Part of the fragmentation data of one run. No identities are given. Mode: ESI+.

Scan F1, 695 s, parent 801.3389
[279.088,1294]  [409.193,10000]
[410.024,330]  [415.158,5396]
[783.479,1154]

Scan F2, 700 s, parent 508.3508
[116.107,9467]  [116.143,2920]
[117.111,2148]  [175.948,3925]
[242.934,2502]  [375.247,1992]
[393.259,3802]  [426.985,1961]
[489.953,4622]  [490.945,10000]

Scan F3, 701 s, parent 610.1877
[149.045,1538]  [221.085,2347]
[239.095,1750]  [281.052,1013]
[285.010,2725]  [299.062,2124]
[355.071,10000]  [415.037,995]
[418.996,931]  [593.129,3193]

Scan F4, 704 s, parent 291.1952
[169.184,1553]  [175.052,1285]
[190.156,2069]  [207.146,3650]
[231.226,1322]  [233.253,1302]
[234.144,1453]  [249.214,1368]
[273.203,10000]  [274.198,2170]

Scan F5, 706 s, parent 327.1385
[105.039,10000]  [205.096,5298]
[207.129,1234]  [223.096,828]
[249.210,310]  [309.234,4492]

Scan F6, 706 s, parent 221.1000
[117.041,1393]  [129.173,1329]
[137.071,1053]  [143.065,2418]
[149.118,1039]  [151.099,1015]
[165.029,10000]  [175.188,1256]
[193.094,7441]  [203.173,4885]

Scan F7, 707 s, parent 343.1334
[105.017,4043]  [209.056,1981]
[221.077,3245]  [223.026,10000]
[223.855,340]  [225.140,312]
[240.247,497]  [297.086,425]
[325.179,1765]

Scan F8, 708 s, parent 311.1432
[105.017,743]  [107.021,3948]
[138.131,939]  [167.062,395]
[205.073,10000]  [207.106,425]
[233.086,710]  [275.189,542]
[283.206,2935]  [293.110,4282]

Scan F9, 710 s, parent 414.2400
[351.237,947]  [354.286,1870]
[355.296,781]  [356.202,1371]
[368.416,964]  [369.183,3118]
[379.268,1800]  [395.434,2056]
[396.242,10000]  [397.300,5826]

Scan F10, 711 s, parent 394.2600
[308.198,1498]  [309.201,5278]
[310.203,10000]  [374.244,533]
[376.251,7622]  [394.261,9409]

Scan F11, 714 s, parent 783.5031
[392.428,3765]  [537.401,2549]
[627.838,4055]  [686.648,2139]
[724.700,3438]  [725.648,4180]
[739.424,2256]  [765.524,10000]
[766.516,2981]  [774.133,2517]

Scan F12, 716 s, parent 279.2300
[149.042,1866]  [151.166,1064]
[205.039,6865]  [219.145,1208]
[223.231,1791]  [233.161,1525]
[235.180,845]  [237.157,1152]
[243.159,1488]  [261.211,10000]

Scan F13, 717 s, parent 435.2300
[320.932,1969]  [322.944,4275]
[325.064,1125]  [351.323,2319]
[375.192,1881]  [376.350,3611]
[377.290,2095]  [399.389,1644]
[417.308,10000]  [418.310,1863]

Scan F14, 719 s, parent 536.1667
[149.045,4622]  [167.056,1748]
[221.085,933]  [223.064,944]
[239.095,676]  [281.052,4602]
[299.062,10000]  [344.977,2052]
[359.029,1543]  [415.037,4224]

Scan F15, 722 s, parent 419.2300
[117.077,1626]  [193.152,1316]
[221.168,2605]  [297.124,3501]
[359.246,1608]  [361.127,1418]
[383.294,1431]  [391.117,2177]
[401.242,10000]  [402.240,3142]

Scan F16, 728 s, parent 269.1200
[151.093,490]  [195.210,536]
[209.267,601]  [213.127,442]
[223.199,625]  [233.203,1177]
[237.255,498]  [251.196,10000]
[269.124,1542]

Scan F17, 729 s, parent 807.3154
[415.266,3213]  [525.099,1097]
[575.596,1175]  [699.809,1137]
[704.823,1021]  [719.622,1375]
[720.655,3623]  [747.456,3037]
[789.517,10000]  [799.296,1952]

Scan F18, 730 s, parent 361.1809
[241.149,10000]  [305.138,778]
[343.215,2959]  [344.255,617]

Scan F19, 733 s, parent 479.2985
[392.302,10000]  [419.294,452]
[421.279,775]  [423.250,381]
[433.324,531]  [461.269,1744]

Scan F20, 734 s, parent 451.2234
[283.175,908]  [377.406,895]
[391.330,2764]  [392.325,9268]
[393.294,6343]  [395.296,851]
[410.248,818]  [415.374,919]
[433.255,10000]  [434.265,2871]

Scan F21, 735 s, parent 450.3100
[363.362,1284]  [387.241,700]
[390.213,797]  [391.121,835]
[392.270,10000]  [408.343,549]
[415.362,1138]  [432.315,5225]
[433.252,2258]  [450.305,3813]

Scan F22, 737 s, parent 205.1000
[109.141,2815]  [121.142,759]
[135.006,10000]  [144.997,2961]
[149.118,4233]  [163.085,6782]
[177.129,1951]  [187.170,6597]
[201.084,907]  [203.151,1909]

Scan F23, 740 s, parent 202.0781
[141.136,2549]  [141.989,2905]
[146.188,382]  [156.114,561]
[158.127,399]  [159.076,1560]
[160.081,1066]  [160.974,762]
[184.161,10000]  [185.087,1404]

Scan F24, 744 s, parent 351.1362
[138.085,635]  [273.151,907]
[293.288,1135]  [295.093,841]
[305.258,1585]  [309.219,860]
[315.338,1778]  [332.402,832]
[333.273,10000]  [334.235,1103]

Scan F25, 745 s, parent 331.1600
[105.034,1071]  [117.070,728]
[131.086,311]  [149.060,364]
[175.015,594]  [209.096,3870]
[210.100,9663]  [211.103,10000]
[314.219,507]

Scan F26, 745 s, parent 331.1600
[209.110,3853]  [210.114,10000]
[211.102,9502]  [211.954,355]
[313.261,1132]  [314.267,1320]

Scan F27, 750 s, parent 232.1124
[133.102,8586]  [135.896,3701]
[160.194,6176]  [172.042,6630]
[173.066,7480]  [175.115,7647]
[189.117,6818]  [204.087,7001]
[214.193,7632]  [215.221,10000]

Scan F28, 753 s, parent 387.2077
[105.034,1572]  [105.070,1447]
[106.900,352]  [175.016,1036]
[229.099,788]  [231.078,674]
[255.119,363]  [275.068,716]
[331.131,10000]

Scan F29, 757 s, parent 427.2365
[129.094,1875]  [185.037,1721]
[269.172,10000]  [287.269,3286]
[315.195,4009]  [323.219,1687]
[349.282,1389]  [367.324,1777]
[409.290,8159]  [410.364,9771]

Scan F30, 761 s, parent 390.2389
[306.165,10000]  [307.110,1731]
[362.213,529]  [372.234,549]
[373.245,538]  [390.238,2325]

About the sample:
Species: Homo sapiens
Mass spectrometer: LTQ Orbitrap Velos
Study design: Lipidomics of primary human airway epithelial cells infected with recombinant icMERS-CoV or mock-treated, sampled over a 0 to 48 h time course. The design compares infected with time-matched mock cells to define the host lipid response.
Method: lipidomics, positive mode, LC-MS/MS, LTQ Orbitrap Velos
Treatment: icMERS-CoV infection
Extract: MPLEx chloroform/methanol, lipid phase
Time: 48 h
Material: primary human airway epithelial cells
Study: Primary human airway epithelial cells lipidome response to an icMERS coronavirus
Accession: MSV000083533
